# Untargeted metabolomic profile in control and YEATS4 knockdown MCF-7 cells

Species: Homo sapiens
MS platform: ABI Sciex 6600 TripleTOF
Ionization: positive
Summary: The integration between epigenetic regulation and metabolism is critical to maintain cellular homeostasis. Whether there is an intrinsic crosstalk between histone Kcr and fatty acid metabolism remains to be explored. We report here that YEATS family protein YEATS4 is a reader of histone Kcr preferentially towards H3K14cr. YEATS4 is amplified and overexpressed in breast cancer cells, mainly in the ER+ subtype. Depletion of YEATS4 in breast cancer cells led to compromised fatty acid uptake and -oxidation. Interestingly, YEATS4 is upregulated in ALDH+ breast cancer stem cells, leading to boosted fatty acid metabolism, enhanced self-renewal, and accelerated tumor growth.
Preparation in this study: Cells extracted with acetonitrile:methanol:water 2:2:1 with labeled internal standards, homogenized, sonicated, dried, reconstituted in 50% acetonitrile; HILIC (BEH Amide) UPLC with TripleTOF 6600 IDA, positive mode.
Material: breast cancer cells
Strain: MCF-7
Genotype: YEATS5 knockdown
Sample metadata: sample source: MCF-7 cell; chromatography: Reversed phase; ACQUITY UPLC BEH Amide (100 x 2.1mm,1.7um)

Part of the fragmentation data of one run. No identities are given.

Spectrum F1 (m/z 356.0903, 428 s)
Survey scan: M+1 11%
76.041 | 100; 181.032 | 76; 84.046 | 75; 227.042 | 72; 130.052 | 70; 124.009 | 58; 235.046 | 27; 281.054 | 27; 293.050 | 25; 173.098 | 16; 218.019 | 15; 190.022 | 14; 287.902 | 12; 236.031 | 11; 209.027 | 10; 56.049 | 10; 211.074 | 8; 257.081 | 8; 145.062 | 6; 199.080 | 6; 247.045 | 6; 339.068 | 6.

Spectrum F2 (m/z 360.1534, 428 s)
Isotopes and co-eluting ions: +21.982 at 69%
70.066 | 100; 116.073 | 54; 84.047 | 43; 185.097 | 43; 130.053 | 32; 181.036 | 32; 199.078 | 32; 227.042 | 32; 245.116 | 32; 76.044 | 21; 97.033 | 21; 102.058 | 21; 114.002 | 21; 124.015 | 21; 129.105 | 21; 168.032 | 21; 213.096 | 21; 265.094 | 21; 281.052 | 21; 283.108 | 21; 298.830 | 21; 127.040 | 11.

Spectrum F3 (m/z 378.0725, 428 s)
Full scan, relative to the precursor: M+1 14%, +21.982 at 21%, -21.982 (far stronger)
145.993 | 100; 249.024 | 92; 179.114 | 29; 70.067 | 20; 95.062 | 20; 98.022 | 20; 121.052 | 20; 135.085 | 20; 152.036 | 20; 184.079 | 20; 185.097 | 20; 221.059 | 20; 245.057 | 20; 278.084 | 20; 303.040 | 20; 315.042 | 20; 68.034 | 10; 84.083 | 10; 108.048 | 10; 112.050 | 10; 117.851 | 10; 129.004 | 10.

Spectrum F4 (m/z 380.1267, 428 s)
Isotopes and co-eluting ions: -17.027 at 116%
148.048 | 100; 216.040 | 100; 55.019 | 67; 76.025 | 67; 110.070 | 67; 116.023 | 67; 126.055 | 67; 130.050 | 67; 138.061 | 67; 144.018 | 67; 168.065 | 67; 234.051 | 67; 251.082 | 67; 81.035 | 33; 84.046 | 33; 85.012 | 33; 98.060 | 33; 127.922 | 33; 131.853 | 33; 142.046 | 33; 145.960 | 33; 150.060 | 33.

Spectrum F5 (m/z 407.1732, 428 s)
110.073 | 100; 195.120 | 100; 213.129 | 100; 84.046 | 67; 123.056 | 67; 126.054 | 67; 132.045 | 67; 136.062 | 67; 150.053 | 67; 262.996 | 67; 310.189 | 67; 138.060 | 33; 147.078 | 33; 158.073 | 33; 162.028 | 33; 167.124 | 33; 168.074 | 33; 172.185 | 33; 177.036 | 33; 190.986 | 33; 196.068 | 33; 200.958 | 33.

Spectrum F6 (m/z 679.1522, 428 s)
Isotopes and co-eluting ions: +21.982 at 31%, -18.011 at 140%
415.038 | 100; 123.058 | 84; 378.070 | 84; 324.063 | 50; 522.065 | 50; 310.192 | 33; 386.028 | 33; 426.033 | 33; 500.068 | 33; 521.070 | 33; 539.099 | 33; 540.078 | 33; 662.140 | 33; 168.010 | 17; 169.919 | 17; 174.918 | 17; 187.045 | 17; 192.840 | 17; 195.122 | 17; 219.074 | 17; 323.724 | 17; 327.180 | 17.

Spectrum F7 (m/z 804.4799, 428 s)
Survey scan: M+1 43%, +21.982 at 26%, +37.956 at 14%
804.473 | 100; 123.063 | 8; 297.779 | 8; 630.801 | 8; 787.467 | 8; 158.010 | 4; 161.995 | 4; 172.946 | 4; 186.787 | 4; 195.800 | 4; 198.104 | 4; 208.081 | 4; 246.778 | 4; 271.341 | 4; 285.684 | 4; 288.358 | 4; 290.888 | 4; 325.334 | 4; 336.756 | 4; 393.954 | 4; 394.747 | 4; 403.761 | 4.

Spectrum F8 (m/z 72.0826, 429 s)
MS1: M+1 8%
42.036 | 100; 43.192 | 50; 50.167 | 50; 55.878 | 50; 56.050 | 50; 70.026 | 50; 72.082 | 50; 40.909 | 43; 42.996 | 43; 45.001 | 43; 50.046 | 43; 52.999 | 43; 54.390 | 43; 54.538 | 43; 54.854 | 43; 57.056 | 43; 57.342 | 43; 57.887 | 43; 58.452 | 43; 58.726 | 43; 60.570 | 43; 61.318 | 43.

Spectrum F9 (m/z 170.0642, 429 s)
72.083 | 100; 124.092 | 30; 83.063 | 21; 96.070 | 17; 109.079 | 8; 97.077 | 7; 70.067 | 7; 44.051 | 6; 81.045 | 5; 42.035 | 4; 68.051 | 4; 56.053 | 3; 95.060 | 3.

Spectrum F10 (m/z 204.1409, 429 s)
84.082 | 100; 72.083 | 47; 96.047 | 26; 124.089 | 18; 138.060 | 17; 69.033 | 14; 70.068 | 11; 98.064 | 11; 56.053 | 8; 85.032 | 8; 97.037 | 8; 112.027 | 8; 126.058 | 8; 130.053 | 8; 144.068 | 8; 43.019 | 6; 53.041 | 6; 57.034 | 6; 58.995 | 6; 60.044 | 6; 68.051 | 6; 80.054 | 6.

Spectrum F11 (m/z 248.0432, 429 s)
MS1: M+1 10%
72.083 | 100; 97.033 | 10; 136.064 | 10; 84.082 | 8; 108.048 | 6; 137.064 | 6; 42.034 | 4; 57.059 | 4; 70.067 | 4; 80.050 | 4; 85.030 | 4; 98.063 | 4; 43.019 | 2; 44.050 | 2; 53.992 | 2; 56.059 | 2; 61.990 | 2; 62.925 | 2; 67.058 | 2; 69.039 | 2; 73.030 | 2; 73.948 | 2.

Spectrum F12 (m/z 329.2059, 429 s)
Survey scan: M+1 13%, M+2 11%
98.986 | 100; 175.125 | 72; 70.066 | 66; 127.089 | 44; 329.204 | 24; 215.121 | 22; 116.073 | 18; 255.153 | 18; 155.089 | 13; 197.116 | 13; 250.165 | 13; 276.161 | 13; 304.169 | 13; 312.175 | 13; 60.057 | 9; 114.108 | 9; 115.091 | 9; 130.100 | 9; 152.081 | 9; 158.102 | 9; 212.145 | 9; 226.130 | 9.

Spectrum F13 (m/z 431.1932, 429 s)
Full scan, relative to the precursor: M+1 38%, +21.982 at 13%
70.067 | 100; 148.065 | 18; 194.111 | 18; 215.121 | 18; 40.945 | 12; 98.987 | 12; 129.106 | 12; 155.082 | 12; 241.082 | 12; 259.115 | 12; 277.120 | 12; 284.140 | 12; 334.136 | 12; 360.146 | 12; 396.208 | 12; 43.934 | 6; 124.064 | 6; 127.089 | 6; 128.080 | 6; 128.852 | 6; 136.064 | 6; 152.064 | 6.

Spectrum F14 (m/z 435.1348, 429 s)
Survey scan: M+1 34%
179.054 | 100; 233.072 | 96; 162.026 | 63; 308.106 | 63; 126.062 | 38; 76.024 | 25; 187.062 | 25; 203.114 | 25; 248.034 | 25; 264.989 | 25; 284.071 | 25; 435.140 | 25; 134.044 | 13; 144.028 | 13; 149.043 | 13; 157.086 | 13; 159.063 | 13; 168.078 | 13; 185.038 | 13; 198.254 | 13; 199.064 | 13; 204.086 | 13.

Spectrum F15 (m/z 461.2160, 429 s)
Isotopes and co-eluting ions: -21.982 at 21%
461.218 | 100; 304.174 | 49; 130.117 | 32; 207.101 | 32; 235.897 | 32; 290.163 | 32; 308.121 | 32; 407.957 | 32; 116.021 | 16; 121.146 | 16; 141.157 | 16; 147.116 | 16; 152.055 | 16; 153.033 | 16; 159.849 | 16; 185.099 | 16; 186.076 | 16; 196.241 | 16; 199.112 | 16; 206.117 | 16; 213.051 | 16; 214.162 | 16.

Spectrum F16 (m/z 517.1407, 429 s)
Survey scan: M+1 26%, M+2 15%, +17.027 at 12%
348.079 | 100; 136.062 | 49; 170.060 | 34; 314.185 | 16; 70.066 | 11; 195.130 | 6; 251.106 | 6; 402.240 | 6; 461.239 | 6; 45.952 | 3; 72.089 | 3; 128.018 | 3; 129.931 | 3; 144.067 | 3; 157.110 | 3; 161.088 | 3; 165.947 | 3; 175.123 | 3; 182.090 | 3; 193.774 | 3; 197.934 | 3; 200.960 | 3.

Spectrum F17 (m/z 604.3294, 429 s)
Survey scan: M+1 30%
604.334 | 100; 70.063 | 3; 136.067 | 3; 297.139 | 3; 312.177 | 3; 348.095 | 3; 460.986 | 3; 586.311 | 3; 587.288 | 3; 165.202 | 1; 170.051 | 1; 184.049 | 1; 195.828 | 1; 206.069 | 1; 207.105 | 1; 216.265 | 1; 255.162 | 1; 262.144 | 1; 329.207 | 1; 335.023 | 1; 344.692 | 1; 355.184 | 1.

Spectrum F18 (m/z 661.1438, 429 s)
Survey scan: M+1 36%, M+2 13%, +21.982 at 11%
123.056 | 100; 604.334 | 74; 247.105 | 62; 348.079 | 41; 136.066 | 33; 415.035 | 33; 539.096 | 33; 229.094 | 24; 97.030 | 16; 143.886 | 16; 337.053 | 16; 343.133 | 16; 407.049 | 16; 425.061 | 16; 428.045 | 16; 563.133 | 16; 178.813 | 8; 183.234 | 8; 187.840 | 8; 191.074 | 8; 201.084 | 8; 217.909 | 8.

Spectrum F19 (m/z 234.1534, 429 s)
123.059 | 100; 84.083 | 90; 111.045 | 25; 155.078 | 20; 83.051 | 15; 151.870 | 15; 173.094 | 15; 45.035 | 10; 55.060 | 10; 72.083 | 10; 101.058 | 10; 102.099 | 10; 106.032 | 10; 110.080 | 10; 116.017 | 10; 207.880 | 10; 217.121 | 10; 56.051 | 5; 59.073 | 5; 62.015 | 5; 67.933 | 5; 80.047 | 5.

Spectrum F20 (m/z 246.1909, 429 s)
84.084 | 100; 130.087 | 94; 246.191 | 58; 60.085 | 36; 211.149 | 29; 75.056 | 22; 141.106 | 22; 152.074 | 22; 187.108 | 22; 69.070 | 14; 70.064 | 14; 83.054 | 14; 86.099 | 14; 123.059 | 14; 129.109 | 14; 183.043 | 14; 42.030 | 7; 55.020 | 7; 61.011 | 7; 80.047 | 7; 82.064 | 7; 85.070 | 7.

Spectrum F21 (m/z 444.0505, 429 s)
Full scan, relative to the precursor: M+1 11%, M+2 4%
152.060 | 100; 97.031 | 7; 135.030 | 2.

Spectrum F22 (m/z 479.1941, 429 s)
152.065 | 100; 276.179 | 36; 235.116 | 25; 72.083 | 10; 120.069 | 10; 138.059 | 10; 267.065 | 10; 350.150 | 10; 364.168 | 10; 122.977 | 5; 129.103 | 5; 135.030 | 5; 136.064 | 5; 158.949 | 5; 170.073 | 5; 172.130 | 5; 175.122 | 5; 179.225 | 5; 200.932 | 5; 204.046 | 5; 219.080 | 5; 223.151 | 5.

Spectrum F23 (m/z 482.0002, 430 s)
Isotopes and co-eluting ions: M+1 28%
479.252 | 100; 326.989 | 67; 367.962 | 67; 55.945 | 33; 75.047 | 33; 84.049 | 33; 108.089 | 33; 117.073 | 33; 123.056 | 33; 124.059 | 33; 137.033 | 33; 143.083 | 33; 206.775 | 33; 244.729 | 33; 262.112 | 33; 276.168 | 33; 287.978 | 33; 289.865 | 33; 336.142 | 33; 364.152 | 33; 381.998 | 33; 402.025 | 33.

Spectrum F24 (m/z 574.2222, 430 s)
574.228 | 100; 51.974 | 40; 194.012 | 40; 273.110 | 40; 541.126 | 40; 136.840 | 20; 155.047 | 20; 156.067 | 20; 165.021 | 20; 169.125 | 20; 185.122 | 20; 195.894 | 20; 218.116 | 20; 239.068 | 20; 251.721 | 20; 253.871 | 20; 292.128 | 20; 299.963 | 20; 304.095 | 20; 310.102 | 20; 335.686 | 20; 338.670 | 20.

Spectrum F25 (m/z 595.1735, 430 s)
520.137 | 100; 130.056 | 67; 136.062 | 67; 284.827 | 67; 395.327 | 67; 574.356 | 67; 578.155 | 67; 145.131 | 33; 176.972 | 33; 182.124 | 33; 184.075 | 33; 207.115 | 33; 215.787 | 33; 225.038 | 33; 231.880 | 33; 240.123 | 33; 248.044 | 33; 260.172 | 33; 322.067 | 33; 326.151 | 33; 330.086 | 33; 343.086 | 33.

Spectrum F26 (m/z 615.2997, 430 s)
615.292 | 100; 401.223 | 26; 112.052 | 18; 322.070 | 18; 357.087 | 18; 486.128 | 18; 569.523 | 18; 52.979 | 9; 86.097 | 9; 125.968 | 9; 129.108 | 9; 141.113 | 9; 175.111 | 9; 180.221 | 9; 184.072 | 9; 206.983 | 9; 212.112 | 9; 217.069 | 9; 227.194 | 9; 228.135 | 9; 231.055 | 9; 233.054 | 9.

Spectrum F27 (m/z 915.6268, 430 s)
615.296 | 100; 509.512 | 67; 599.877 | 67; 180.152 | 33; 192.791 | 33; 193.082 | 33; 216.955 | 33; 219.180 | 33; 221.765 | 33; 233.078 | 33; 255.162 | 33; 305.717 | 33; 308.093 | 33; 316.340 | 33; 316.908 | 33; 322.973 | 33; 329.675 | 33; 345.067 | 33; 349.068 | 33; 357.085 | 33; 363.034 | 33; 370.947 | 33.

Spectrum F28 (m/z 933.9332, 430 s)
933.936 | 100; 915.636 | 25; 133.075 | 17; 794.022 | 17; 840.612 | 17; 140.161 | 8; 144.006 | 8; 182.011 | 8; 191.015 | 8; 209.781 | 8; 223.811 | 8; 226.842 | 8; 227.016 | 8; 229.890 | 8; 251.313 | 8; 254.079 | 8; 288.713 | 8; 289.255 | 8; 299.189 | 8; 300.102 | 8; 300.291 | 8; 301.762 | 8.

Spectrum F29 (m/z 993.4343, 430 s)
933.919 | 100; 226.127 | 67; 343.195 | 67; 365.663 | 67; 395.322 | 67; 423.116 | 67; 473.769 | 67; 568.326 | 67; 934.439 | 67; 987.559 | 67; 204.082 | 33; 205.228 | 33; 213.835 | 33; 222.893 | 33; 227.185 | 33; 230.120 | 33; 255.180 | 33; 269.141 | 33; 272.174 | 33; 273.182 | 33; 463.686 | 33; 470.252 | 33.

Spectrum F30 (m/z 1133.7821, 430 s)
568.333 | 100; 488.253 | 80; 1131.486 | 69; 272.172 | 57; 497.293 | 53; 470.243 | 44; 699.380 | 34; 1131.349 | 34; 1131.633 | 34; 569.355 | 27; 273.165 | 20; 297.168 | 20; 993.308 | 20; 1131.207 | 20; 1131.784 | 20; 86.099 | 14; 226.132 | 14; 295.098 | 14; 489.265 | 14; 498.300 | 14; 519.272 | 14; 544.283 | 14.

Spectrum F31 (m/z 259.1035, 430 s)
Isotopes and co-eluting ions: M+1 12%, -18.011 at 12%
125.003 | 100; 87.102 | 69; 105.118 | 69; 84.047 | 41; 104.114 | 41; 98.982 | 28; 175.001 | 28; 56.049 | 14; 61.080 | 14; 69.982 | 14; 86.097 | 14; 98.078 | 14; 102.056 | 14; 114.046 | 14; 116.060 | 14; 130.048 | 14; 148.071 | 14; 148.845 | 14; 170.084 | 14; 171.990 | 14; 177.038 | 14; 178.096 | 14.

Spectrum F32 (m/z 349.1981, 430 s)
137.069 | 100; 136.065 | 94; 97.031 | 11; 262.157 | 11; 349.193 | 6; 227.124 | 6; 84.044 | 5; 98.032 | 5; 130.056 | 5; 147.086 | 5; 245.133 | 5; 70.067 | 3; 95.062 | 3; 113.072 | 3; 119.087 | 3; 142.039 | 3; 171.079 | 3; 209.112 | 3; 244.148 | 3.

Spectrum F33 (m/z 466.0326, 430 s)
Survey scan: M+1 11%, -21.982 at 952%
136.067 | 100; 137.069 | 100; 200.940 | 100; 174.047 | 80; 70.072 | 40; 97.031 | 40; 113.070 | 40; 127.060 | 40; 152.060 | 40; 198.980 | 40; 216.997 | 40; 244.102 | 40; 245.107 | 40; 262.164 | 40; 296.964 | 40; 349.193 | 40; 130.056 | 20; 133.038 | 20; 140.055 | 20; 143.160 | 20; 157.105 | 20; 161.209 | 20.

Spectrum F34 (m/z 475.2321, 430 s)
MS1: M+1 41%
475.229 | 100; 175.120 | 29; 304.178 | 29; 328.143 | 29; 374.174 | 29; 116.074 | 19; 227.109 | 19; 259.108 | 19; 457.217 | 19; 153.121 | 10; 154.016 | 10; 159.052 | 10; 170.023 | 10; 171.123 | 10; 172.067 | 10; 174.036 | 10; 179.108 | 10; 196.126 | 10; 199.123 | 10; 200.938 | 10; 208.998 | 10; 209.099 | 10.

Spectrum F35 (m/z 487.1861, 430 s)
416.243 | 100; 326.191 | 49; 470.261 | 33; 243.100 | 25; 267.068 | 25; 70.067 | 16; 123.061 | 16; 237.137 | 16; 264.051 | 16; 358.142 | 16; 386.024 | 16; 475.239 | 16; 159.142 | 8; 162.796 | 8; 175.117 | 8; 179.042 | 8; 179.208 | 8; 180.002 | 8; 184.009 | 8; 188.167 | 8; 198.076 | 8; 199.113 | 8.

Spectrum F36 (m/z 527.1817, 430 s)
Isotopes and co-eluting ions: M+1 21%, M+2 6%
527.182 | 100; 347.103 | 4; 145.051 | 3; 230.124 | 3; 305.015 | 3; 104.053 | 2; 123.061 | 2; 127.043 | 2; 163.066 | 2; 213.091 | 2; 257.179 | 2; 365.120 | 2; 525.551 | 2; 58.971 | 1; 62.978 | 1; 86.100 | 1; 101.079 | 1; 130.059 | 1; 131.021 | 1; 145.882 | 1; 158.919 | 1; 175.910 | 1.

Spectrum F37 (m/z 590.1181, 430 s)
152.060 | 100; 444.043 | 50; 461.102 | 9; 527.189 | 5; 572.138 | 5; 97.030 | 3; 330.079 | 3; 443.090 | 3; 573.130 | 3; 248.091 | 2; 317.160 | 2; 555.113 | 2.

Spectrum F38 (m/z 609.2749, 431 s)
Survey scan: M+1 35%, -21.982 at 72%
609.276 | 100; 152.062 | 33; 308.110 | 33; 590.155 | 33; 204.090 | 20; 444.055 | 20; 179.055 | 13; 187.087 | 13; 267.029 | 13; 311.807 | 13; 443.084 | 13; 572.128 | 13; 590.342 | 13; 592.106 | 13; 132.910 | 7; 136.032 | 7; 137.054 | 7; 150.881 | 7; 157.043 | 7; 163.192 | 7; 169.079 | 7; 239.922 | 7.

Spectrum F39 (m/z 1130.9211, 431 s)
568.326 | 100; 470.246 | 96; 272.167 | 91; 488.258 | 75; 497.299 | 61; 569.335 | 23; 699.372 | 23; 226.127 | 19; 273.168 | 19; 297.168 | 19; 371.168 | 19; 389.178 | 19; 498.297 | 19; 471.249 | 14; 609.283 | 14; 700.372 | 14; 927.479 | 14; 270.119 | 9; 353.152 | 9; 431.202 | 9; 465.270 | 9; 489.243 | 9.

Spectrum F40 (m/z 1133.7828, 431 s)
272.172 | 100; 568.326 | 73; 1131.202 | 56; 470.243 | 51; 488.262 | 45; 497.290 | 44; 1131.490 | 41; 1131.637 | 32; 1131.339 | 32; 498.287 | 22; 699.372 | 20; 569.338 | 17; 389.187 | 15; 1131.765 | 15; 471.231 | 12; 489.253 | 12; 1131.056 | 12; 86.099 | 9; 226.129 | 9; 273.172 | 9; 297.165 | 9; 371.179 | 9.

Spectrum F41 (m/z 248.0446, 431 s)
72.082 | 100; 136.069 | 8; 97.030 | 7; 70.065 | 6; 149.070 | 6; 137.071 | 4; 57.038 | 3; 84.086 | 3; 98.987 | 3.

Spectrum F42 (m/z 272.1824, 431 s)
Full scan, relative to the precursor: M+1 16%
70.065 | 100; 72.083 | 21; 175.124 | 18; 116.074 | 17; 112.090 | 15; 60.057 | 12; 255.155 | 12; 195.116 | 9; 213.128 | 9; 98.064 | 6; 151.053 | 6; 153.076 | 6; 158.096 | 6; 178.992 | 6; 181.992 | 6; 254.171 | 6; 272.184 | 6; 58.064 | 3; 67.058 | 3; 68.045 | 3; 75.031 | 3; 82.940 | 3.

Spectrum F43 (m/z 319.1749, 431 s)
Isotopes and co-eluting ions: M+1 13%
126.060 | 100; 206.026 | 93; 168.070 | 67; 84.084 | 46; 248.042 | 29; 204.144 | 25; 129.108 | 25; 108.048 | 19; 145.063 | 19; 147.121 | 19; 150.057 | 19; 98.064 | 15; 130.092 | 15; 138.061 | 15; 187.116 | 15; 109.033 | 12; 144.067 | 12; 186.131 | 12; 284.064 | 12; 85.030 | 8; 86.114 | 8; 95.063 | 8.

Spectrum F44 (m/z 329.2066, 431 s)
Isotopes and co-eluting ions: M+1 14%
98.986 | 100; 175.126 | 83; 70.069 | 74; 329.206 | 67; 127.091 | 38; 155.089 | 23; 60.059 | 19; 114.102 | 19; 130.101 | 19; 112.090 | 14; 116.076 | 14; 152.086 | 14; 158.100 | 14; 212.149 | 14; 215.125 | 14; 255.149 | 14; 293.191 | 14; 311.197 | 14; 312.182 | 14; 72.082 | 9; 80.977 | 9; 156.078 | 9.

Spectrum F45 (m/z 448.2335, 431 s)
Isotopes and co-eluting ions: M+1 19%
448.235 | 100; 70.068 | 13; 98.983 | 13; 241.141 | 13; 373.191 | 13; 404.201 | 13; 60.058 | 9; 71.089 | 9; 113.070 | 9; 130.100 | 9; 149.036 | 9; 198.945 | 9; 258.166 | 9; 276.182 | 9; 329.209 | 9; 330.161 | 9; 431.217 | 9; 136.062 | 4; 138.030 | 4; 140.083 | 4; 155.089 | 4; 158.050 | 4.

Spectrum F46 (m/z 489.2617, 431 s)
264.049 | 100; 184.081 | 33; 360.087 | 33; 145.062 | 16; 226.081 | 16; 378.089 | 16; 448.250 | 16; 471.280 | 16; 70.065 | 8; 112.053 | 8; 116.008 | 8; 123.047 | 8; 140.861 | 8; 159.068 | 8; 173.094 | 8; 175.121 | 8; 193.015 | 8; 240.171 | 8; 245.052 | 8; 260.134 | 8; 269.051 | 8; 274.100 | 8.

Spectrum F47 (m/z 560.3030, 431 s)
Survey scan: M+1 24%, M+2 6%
560.304 | 100; 399.213 | 2; 542.288 | 1; 543.274 | 1; 70.069 | 1; 112.087 | 1; 136.065 | 1; 155.093 | 1; 175.128 | 1; 253.175 | 1; 299.992 | 1; 348.089 | 1; 416.247 | 1; 428.048 | 1; 512.273 | 1; 524.286 | 1; 530.292 | 1; 558.549 | 1.

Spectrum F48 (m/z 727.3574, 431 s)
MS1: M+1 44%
560.301 | 100; 727.351 | 71; 426.209 | 15; 398.214 | 7; 559.263 | 7; 179.918 | 4; 189.972 | 4; 226.125 | 4; 242.124 | 4; 243.116 | 4; 276.229 | 4; 287.244 | 4; 288.900 | 4; 294.335 | 4; 302.145 | 4; 345.746 | 4; 362.068 | 4; 381.208 | 4; 414.394 | 4; 415.192 | 4; 433.230 | 4; 436.178 | 4.

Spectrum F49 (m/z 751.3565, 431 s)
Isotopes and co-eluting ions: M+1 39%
751.356 | 100; 727.366 | 28; 180.095 | 11; 734.086 | 11; 41.991 | 6; 83.886 | 6; 98.129 | 6; 147.119 | 6; 223.063 | 6; 233.948 | 6; 252.049 | 6; 286.804 | 6; 308.052 | 6; 331.196 | 6; 348.071 | 6; 361.023 | 6; 368.045 | 6; 426.232 | 6; 433.962 | 6; 443.434 | 6; 460.165 | 6; 465.977 | 6.

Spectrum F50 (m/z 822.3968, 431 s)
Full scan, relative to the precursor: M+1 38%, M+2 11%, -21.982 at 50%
822.397 | 100; 751.375 | 3; 165.144 | 2; 693.172 | 2; 819.835 | 2; 46.991 | 1; 57.963 | 1; 86.095 | 1; 91.959 | 1; 122.029 | 1; 125.837 | 1; 130.034 | 1; 203.017 | 1; 210.859 | 1; 231.846 | 1; 249.852 | 1; 281.167 | 1; 302.070 | 1; 331.395 | 1; 407.848 | 1; 410.028 | 1; 415.992 | 1.

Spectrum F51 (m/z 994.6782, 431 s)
822.385 | 100; 488.259 | 91; 272.172 | 70; 568.320 | 70; 371.177 | 56; 470.243 | 56; 489.256 | 42; 70.065 | 28; 86.100 | 28; 114.054 | 28; 226.123 | 28; 389.179 | 28; 422.501 | 28; 432.219 | 28; 471.253 | 28; 497.303 | 28; 569.342 | 28; 699.376 | 28; 757.408 | 28; 896.423 | 28; 992.809 | 28; 167.088 | 14.

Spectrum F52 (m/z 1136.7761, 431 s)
1136.760 | 100; 568.330 | 66; 1134.633 | 39; 272.175 | 39; 488.256 | 33; 1067.163 | 33; 1134.339 | 33; 497.300 | 27; 498.291 | 27; 1134.496 | 27; 699.391 | 20; 1067.314 | 20; 226.123 | 13; 353.160 | 13; 371.169 | 13; 428.202 | 13; 470.255 | 13; 569.319 | 13; 772.419 | 13; 1066.855 | 13; 1067.025 | 13; 1067.452 | 13.

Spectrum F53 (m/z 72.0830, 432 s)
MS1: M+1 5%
42.036 | 100; 72.083 | 27; 44.902 | 14; 45.265 | 14; 55.091 | 14; 56.051 | 14; 57.056 | 14; 45.050 | 12; 46.961 | 12; 49.979 | 12; 51.023 | 12; 54.089 | 12; 54.343 | 12; 54.618 | 12; 54.904 | 12; 56.712 | 12; 57.271 | 12; 58.693 | 12; 59.437 | 12; 60.174 | 12; 61.340 | 12; 61.963 | 12.

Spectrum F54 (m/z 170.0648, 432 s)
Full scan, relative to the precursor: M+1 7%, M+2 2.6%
72.083 | 100; 124.089 | 16; 83.062 | 8; 70.068 | 8; 44.050 | 6; 96.070 | 6; 109.080 | 3; 97.078 | 3; 56.050 | 3; 42.035 | 3; 81.045 | 2.

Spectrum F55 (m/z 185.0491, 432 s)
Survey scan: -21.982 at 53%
72.082 | 100; 87.101 | 80; 125.003 | 37; 102.970 | 22; 126.008 | 22; 98.990 | 17; 124.089 | 17; 57.059 | 13; 70.068 | 13; 83.062 | 13; 96.071 | 13; 112.007 | 13; 68.051 | 9; 97.081 | 9; 107.065 | 9; 110.078 | 9; 42.035 | 4; 43.020 | 4; 44.037 | 4; 45.033 | 4; 46.039 | 4; 47.012 | 4.

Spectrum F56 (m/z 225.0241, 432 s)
90.021 | 100; 96.084 | 69; 136.028 | 34; 88.020 | 22; 70.068 | 17; 89.023 | 17; 97.031 | 17; 56.049 | 13; 82.999 | 13; 98.985 | 13; 105.035 | 13; 134.027 | 13; 82.067 | 8; 94.068 | 8; 113.112 | 8; 122.102 | 8; 135.031 | 8; 139.127 | 8; 208.182 | 8; 208.762 | 8; 42.036 | 4; 44.049 | 4.

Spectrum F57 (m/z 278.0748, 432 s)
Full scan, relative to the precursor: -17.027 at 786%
98.987 | 100; 85.029 | 38; 127.042 | 14; 97.030 | 12; 116.012 | 7; 69.035 | 5; 145.055 | 4; 80.976 | 4; 109.033 | 4; 61.031 | 3.

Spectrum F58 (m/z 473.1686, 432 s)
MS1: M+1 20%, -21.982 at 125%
473.164 | 100; 98.986 | 61; 358.137 | 32; 243.103 | 25; 85.032 | 15; 123.061 | 15; 253.050 | 15; 353.120 | 15; 97.033 | 10; 116.017 | 10; 127.043 | 10; 129.111 | 10; 145.052 | 10; 264.107 | 10; 269.988 | 10; 270.092 | 10; 456.239 | 10; 53.037 | 5; 69.040 | 5; 70.070 | 5; 109.032 | 5; 127.918 | 5.

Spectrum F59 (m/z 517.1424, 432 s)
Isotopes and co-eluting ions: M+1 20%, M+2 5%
348.086 | 100; 136.065 | 93; 170.062 | 31; 72.081 | 5; 314.192 | 5; 473.161 | 4; 123.055 | 2; 182.090 | 2; 243.103 | 2; 370.133 | 2; 499.264 | 2.

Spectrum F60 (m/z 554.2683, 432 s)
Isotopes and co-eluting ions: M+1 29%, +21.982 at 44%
310.186 | 100; 213.137 | 49; 348.086 | 23; 554.266 | 18; 136.069 | 14; 439.203 | 14; 70.067 | 7; 112.050 | 7; 116.071 | 7; 170.062 | 7; 221.188 | 7; 342.157 | 7; 363.091 | 7; 157.066 | 4; 177.038 | 4; 195.130 | 4; 203.120 | 4; 216.922 | 4; 221.021 | 4; 231.048 | 4; 241.259 | 4; 245.127 | 4.

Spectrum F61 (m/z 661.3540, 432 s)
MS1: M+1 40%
661.359 | 100; 123.059 | 5; 310.184 | 5; 136.064 | 4; 539.095 | 4; 348.097 | 3; 415.046 | 3; 428.065 | 3; 213.137 | 2; 247.107 | 2; 425.064 | 2; 617.313 | 2; 638.171 | 2; 643.347 | 2; 644.335 | 2; 138.053 | 1; 205.085 | 1; 218.008 | 1; 219.878 | 1; 234.096 | 1; 250.103 | 1; 271.130 | 1.

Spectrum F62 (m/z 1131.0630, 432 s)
568.330 | 100; 488.256 | 81; 497.297 | 67; 272.165 | 61; 470.243 | 58; 661.366 | 21; 1131.071 | 18; 699.373 | 16; 371.174 | 15; 569.329 | 15; 471.246 | 14; 498.288 | 13; 273.175 | 11; 489.253 | 11; 927.471 | 11; 226.125 | 9; 297.173 | 9; 913.499 | 9; 1128.775 | 9; 288.129 | 7; 389.190 | 7; 700.403 | 7.

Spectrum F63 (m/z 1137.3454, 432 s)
1137.338 | 100; 272.172 | 25; 568.337 | 24; 497.281 | 18; 470.228 | 12; 488.253 | 12; 1131.199 | 12; 1131.345 | 12; 1131.497 | 12; 1134.931 | 12; 489.269 | 9; 498.288 | 9; 569.342 | 9; 130.098 | 6; 371.163 | 6; 570.345 | 6; 699.380 | 6; 913.503 | 6; 1130.929 | 6; 1132.622 | 6; 1135.064 | 6; 226.136 | 3.
